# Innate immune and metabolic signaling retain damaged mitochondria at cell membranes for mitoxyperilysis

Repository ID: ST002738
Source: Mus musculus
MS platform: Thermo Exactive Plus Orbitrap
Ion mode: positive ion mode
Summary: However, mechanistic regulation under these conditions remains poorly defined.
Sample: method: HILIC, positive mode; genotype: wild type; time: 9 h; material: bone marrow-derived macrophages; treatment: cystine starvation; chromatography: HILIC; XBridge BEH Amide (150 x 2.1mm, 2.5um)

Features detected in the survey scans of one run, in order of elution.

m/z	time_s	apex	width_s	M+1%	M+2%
72.0681	7	2.5e6	9	-	-
179.0923	7	2.3e6	9	-	-
76.0391	7	2.2e6	9	-	-
139.0737	7	2.2e6	9	-	-
107.0601	7	1.5e6	9	-	-
137.0945	7	1.4e6	9	-	-
119.0813	7	1.4e6	9	-	-
176.1052	7	1.3e6	9	11	-
161.0818	7	1.2e6	9	-	-
98.0472	7	1.2e6	9	-	-
135.0788	7	1.2e6	9	-	-
74.0600	7	1.1e6	9	-	-
94.0523	7	9.3e5	12	-	-
103.0863	7	8.8e5	9	-	-
68.0494	7	8.7e5	9	-	-
126.0659	7	8.5e5	9	-	-
202.1082	7	7.9e5	9	-	-
138.0659	7	7.8e5	9	-	-
156.0764	7	7.2e5	9	-	-
112.0628	7	6.5e5	14	-	-
99.0788	7	6.2e5	9	-	-
87.0551	7	6.1e5	9	-	-
137.0819	7	6.1e5	9	-	-
120.0554	7	5.9e5	9	-	-
166.1083	7	4.2e5	17	-	-
95.0601	7	4.0e5	9	-	-
150.1022	7	4.0e5	9	-	-
75.0551	7	3.5e5	9	-	-
125.0706	7	3.3e5	9	-	-
102.0741	7	2.6e5	9	-	-
190.1082	7	2.6e5	12	-	-
86.0791	7	2.5e5	12	-	-
153.0767	7	2.4e5	12	-	-
151.0974	7	2.2e5	9	-	-
74.0793	10	5.3e5	9	-	-
183.1619	12	6.2e5	12	-	-
184.1805	12	3.4e5	47	-	-
199.0008	12	2.3e5	12	-	-
143.1540	14	5.7e5	49	-	-
239.1053	14	3.3e5	14	-	-
